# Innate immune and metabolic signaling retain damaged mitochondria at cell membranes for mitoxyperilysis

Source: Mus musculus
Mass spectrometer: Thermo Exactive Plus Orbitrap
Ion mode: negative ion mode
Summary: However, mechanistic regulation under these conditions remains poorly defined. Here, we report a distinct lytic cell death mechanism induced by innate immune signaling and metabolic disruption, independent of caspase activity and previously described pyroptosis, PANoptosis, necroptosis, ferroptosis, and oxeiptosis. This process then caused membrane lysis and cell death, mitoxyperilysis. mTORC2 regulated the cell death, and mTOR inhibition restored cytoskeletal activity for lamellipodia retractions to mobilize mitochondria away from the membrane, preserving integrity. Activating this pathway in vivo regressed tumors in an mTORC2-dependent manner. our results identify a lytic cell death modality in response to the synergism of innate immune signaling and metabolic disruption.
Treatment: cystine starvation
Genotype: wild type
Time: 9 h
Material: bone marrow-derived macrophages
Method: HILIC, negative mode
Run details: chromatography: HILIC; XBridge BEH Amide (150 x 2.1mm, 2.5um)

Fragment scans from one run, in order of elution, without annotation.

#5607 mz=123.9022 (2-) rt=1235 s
79.9571 12
123.9021 999

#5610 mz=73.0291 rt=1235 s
63.9881 8
73.0291 999

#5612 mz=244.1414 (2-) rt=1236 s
58.0405 40
87.0562 106
131.0827 77
158.1300 508
173.1045 68
183.1252 46
184.1092 29
202.1199 999
227.1152 74
244.1415 319

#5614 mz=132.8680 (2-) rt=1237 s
71.0134 142
72.9927 31
89.0243 30
115.0037 332
132.8680 999

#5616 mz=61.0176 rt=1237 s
60.9926 5
61.0176 999

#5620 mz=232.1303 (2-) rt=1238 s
59.0133 797
74.0244 120
145.0984 153
158.1300 413
170.1301 274
184.1093 120
187.9888 49
202.1199 999
232.1304 157

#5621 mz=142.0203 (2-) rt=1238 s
59.0133 999
60.0167 991
78.9587 24
80.9631 115

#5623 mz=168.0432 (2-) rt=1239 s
78.9588 999
168.0433 49

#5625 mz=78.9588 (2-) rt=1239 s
78.9588 999

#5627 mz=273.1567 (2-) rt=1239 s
83.0613 32
127.0514 436
128.0355 70
144.1144 334
145.0621 166
145.0984 107
158.1304 40
170.1302 40
211.1566 999
212.1404 39
229.1670 123
237.1356 81
255.1464 400
273.1569 407

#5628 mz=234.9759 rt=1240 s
59.0133 999
131.9728 77
175.9626 64

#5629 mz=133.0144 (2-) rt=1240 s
71.0135 424
72.9928 79
89.0243 75
115.0037 999
133.0144 444

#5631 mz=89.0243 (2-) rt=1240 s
50.0822 15
55.5375 15
59.0132 36
64.2976 14
72.5191 19
73.8961 14
80.6736 15
89.0243 999

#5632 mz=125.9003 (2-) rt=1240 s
125.8999 999
126.0560 6

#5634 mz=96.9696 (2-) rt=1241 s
78.9588 999
96.9696 235

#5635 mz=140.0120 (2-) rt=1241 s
78.9588 999
140.0120 86

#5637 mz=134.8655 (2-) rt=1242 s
75.0085 23
91.6318 8
134.8655 999

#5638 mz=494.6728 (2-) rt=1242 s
71.0134 78
73.0291 51
89.0243 129
96.0090 35
101.0244 220
101.0720 52
113.0246 41
119.0350 141
127.0514 166
131.0351 41
145.0620 999
153.0672 55
159.0298 37
161.0458 70
179.0465 58
179.0563 144
202.0722 41
221.0668 278
262.0930 48
325.1157 170
343.1263 63
383.1192 45

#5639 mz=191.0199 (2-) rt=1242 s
57.0340 54
85.0293 287
87.0086 431
111.0088 999
129.0195 84
131.0463 47
173.0094 21
191.0199 101

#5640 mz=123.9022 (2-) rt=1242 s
79.9571 10
123.9021 999

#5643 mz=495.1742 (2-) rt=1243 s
71.0134 86
73.0291 36
89.0243 119
96.0092 35
101.0244 212
101.0720 63
113.0245 45
119.0350 137
127.0514 156
131.0352 44
145.0620 999
146.0653 80
153.0672 50
159.0301 41
161.0458 77
179.0466 45
179.0564 120
202.0723 35
221.0668 267
222.0703 33
325.1157 112
343.1268 54

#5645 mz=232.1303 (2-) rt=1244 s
59.0133 339
60.9926 21
74.0244 151
104.0354 27
145.0984 81
158.1300 411
170.1301 322
184.1092 132
202.1199 999
232.1303 139

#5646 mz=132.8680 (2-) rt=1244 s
71.0134 218
72.9927 52
89.0243 35
115.0037 534
132.8680 999

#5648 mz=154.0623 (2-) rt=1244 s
67.0297 22
72.0087 48
78.9588 128
80.0379 28
81.0456 38
93.0458 263
96.9695 15
108.0568 54
109.0408 24
110.0724 102
118.0414 8
136.0518 76
137.0358 246
154.0624 999

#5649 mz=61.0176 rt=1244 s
61.0176 999

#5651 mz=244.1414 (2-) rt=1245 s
58.0404 34
59.0132 48
78.9587 51
87.0563 100
131.0827 80
158.1301 535
173.1045 72
184.1096 42
202.1199 999
227.1150 85
244.1416 312

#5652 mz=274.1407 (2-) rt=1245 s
84.0453 70
127.0514 425
128.0354 588
128.0719 67
144.1147 91
145.0984 999
169.9856 26
186.1614 24
195.1142 83
211.1095 24
212.1408 250
212.1605 264
213.1247 231
216.1353 153
228.1362 45
229.1192 49
230.1511 98
230.1704 24
256.1304 665
256.1499 93
257.1146 54
274.1411 785

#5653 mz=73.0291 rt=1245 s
62.1354 12
73.0291 999

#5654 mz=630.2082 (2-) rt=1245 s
87.0086 445
89.0243 213
100.0404 161
101.0243 406
113.0245 181
119.0350 277
125.0245 342
142.0510 122
161.0454 47
170.0461 50
179.0561 146
221.0667 125
290.0882 999
357.1178 60
470.1523 139
572.1837 140
655.2219 860
656.2249 63
715.2415 327
817.2769 109
835.2844 178
910.9476 45

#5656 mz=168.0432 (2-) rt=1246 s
78.9588 999
168.0433 49

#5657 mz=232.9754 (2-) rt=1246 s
59.0133 999
188.9857 61
203.1236 38

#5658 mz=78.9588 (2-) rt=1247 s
62.9637 5
78.9588 999

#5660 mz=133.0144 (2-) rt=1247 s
71.0135 409
72.9927 104
89.0243 70
115.0037 999
133.0144 482

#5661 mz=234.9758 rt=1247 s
59.0133 999
131.9728 84
175.9625 63

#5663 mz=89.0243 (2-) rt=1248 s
55.3639 15
59.0133 33
63.4136 13
71.0134 40
71.3030 18
72.8828 16
76.6644 15
89.0243 999
91.6334 17
100.7569 16
103.1407 17
105.6464 15

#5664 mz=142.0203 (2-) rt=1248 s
59.0133 969
60.0166 999
78.9588 24
80.9630 117

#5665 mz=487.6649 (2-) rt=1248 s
71.0135 140
73.0292 79
89.0243 205
96.0091 129
101.0244 357
113.0357 999
119.0350 245
131.0352 89
131.0463 342
143.0351 66
153.0671 449
161.0457 162
179.0465 108
179.0563 271
196.0728 166
197.0569 221
202.0725 90
214.0838 135
221.0668 460
262.0930 87
267.1101 76
311.1000 190

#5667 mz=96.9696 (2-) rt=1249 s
78.9588 999
96.9696 224

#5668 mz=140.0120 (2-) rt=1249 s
78.9588 999
140.0120 79

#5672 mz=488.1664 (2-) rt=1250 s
71.0135 168
73.0291 75
89.0243 264
96.0091 115
101.0244 364
113.0357 999
114.0392 72
119.0350 235
131.0352 83
131.0463 398
153.0671 452
161.0456 167
179.0465 107
179.0563 244
196.0730 162
197.0569 233
202.0721 90
214.0837 140
221.0668 538
222.0703 64
262.0932 112
311.0998 198

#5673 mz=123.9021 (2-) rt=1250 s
79.9571 11
123.9021 999

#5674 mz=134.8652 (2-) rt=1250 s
75.0084 19
91.6318 7
134.8655 999

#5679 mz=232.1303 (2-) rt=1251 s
58.0292 26
59.0133 708
74.0244 134
78.9586 22
104.0353 22
145.0985 139
158.1300 422
170.1301 296
184.1092 119
187.9890 43
202.1199 999
232.1303 159

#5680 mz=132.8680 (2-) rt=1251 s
71.0135 180
72.9928 38
89.0243 35
115.0038 493
132.8680 999

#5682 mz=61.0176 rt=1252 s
60.9926 7
61.0176 999

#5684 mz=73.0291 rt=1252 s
51.9330 7
73.0292 999

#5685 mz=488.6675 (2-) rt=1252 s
71.0134 207
73.0291 64
89.0243 220
91.6319 137
96.0091 118
101.0244 425
113.0357 999
114.0390 61
119.0352 287
131.0463 469
153.0672 398
154.0703 139
161.0457 120
179.0468 101
179.0563 330
196.0730 205
197.0570 267
202.0720 61
214.0837 110
221.0666 389
222.0703 159
311.0999 120

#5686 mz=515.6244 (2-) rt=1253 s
89.0243 361
101.0245 389
113.0243 75
119.0350 272
161.0456 107
179.0561 589
221.0670 999
221.9826 68
223.9977 60
226.0141 86
255.0402 519
280.0242 321
297.0501 369
299.0295 350
324.0141 104
338.8637 61
341.0400 588
383.1202 108
385.0305 708
506.0630 76
736.5811 57
945.1775 66

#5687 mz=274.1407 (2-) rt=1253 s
78.9589 22
84.0452 36
127.0514 288
128.0354 595
144.1144 32
145.0984 999
148.1500 20
154.0621 31
169.9852 30
172.1455 131
195.1143 99
212.1407 269
212.1600 78
213.1245 264
216.1354 698
228.1353 27
229.1189 28
230.1513 70
256.1301 583
256.1506 35
257.1142 45
274.1409 713

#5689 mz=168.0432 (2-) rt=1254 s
78.9588 999
168.0433 46

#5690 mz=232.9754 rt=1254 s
59.0133 999
188.9857 69

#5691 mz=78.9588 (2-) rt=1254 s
78.9588 999

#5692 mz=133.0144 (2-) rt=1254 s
71.0135 423
72.9927 99
89.0243 60
115.0037 999
133.0143 471

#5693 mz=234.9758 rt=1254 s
59.0133 999
131.9727 90
175.9626 87

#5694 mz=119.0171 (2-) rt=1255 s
59.0133 11
60.9745 26
73.0292 9
76.9697 339
78.9587 8
94.9806 118
101.0064 41
117.0015 21
119.0171 999
137.0276 18

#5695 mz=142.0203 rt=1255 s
59.0133 973
60.0166 999
78.9587 55
80.9631 111

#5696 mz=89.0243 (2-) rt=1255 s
53.2653 16
57.5623 13
58.9991 15
59.0133 34
60.4487 12
63.7053 14
64.2606 15
65.3157 14
71.0134 36
82.4993 15
89.0243 999
91.6325 39
97.8165 16

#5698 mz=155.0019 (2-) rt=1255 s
50.1293 39
59.0132 75
67.0296 51
72.9474 52
73.0291 105
75.4081 48
78.9000 53
78.9587 579
83.0499 51
94.0491 291
96.9696 999
109.0408 63
111.0085 50
111.0757 66
117.1416 49
120.7626 59
133.1740 52
134.0742 55
135.9810 52
136.9177 83
137.0608 65
138.0391 239

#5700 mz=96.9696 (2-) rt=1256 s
78.9588 999
96.9696 235

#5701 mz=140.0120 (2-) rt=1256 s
78.9588 999
140.0120 82

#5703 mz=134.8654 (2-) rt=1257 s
75.0084 20
134.8655 999

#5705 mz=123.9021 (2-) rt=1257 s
79.9571 13
123.9021 999

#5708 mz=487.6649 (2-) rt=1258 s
71.0134 127
89.0242 171
101.0243 532
112.9472 115
113.0357 999
119.0350 222
128.9512 109
131.0464 516
153.0670 798
161.9139 110
179.0559 386
195.6197 111
196.0730 113
221.0667 814
257.1167 116
287.0043 126
288.7209 150
308.6366 111
311.0997 210
401.1950 131
656.4210 118
910.9704 155
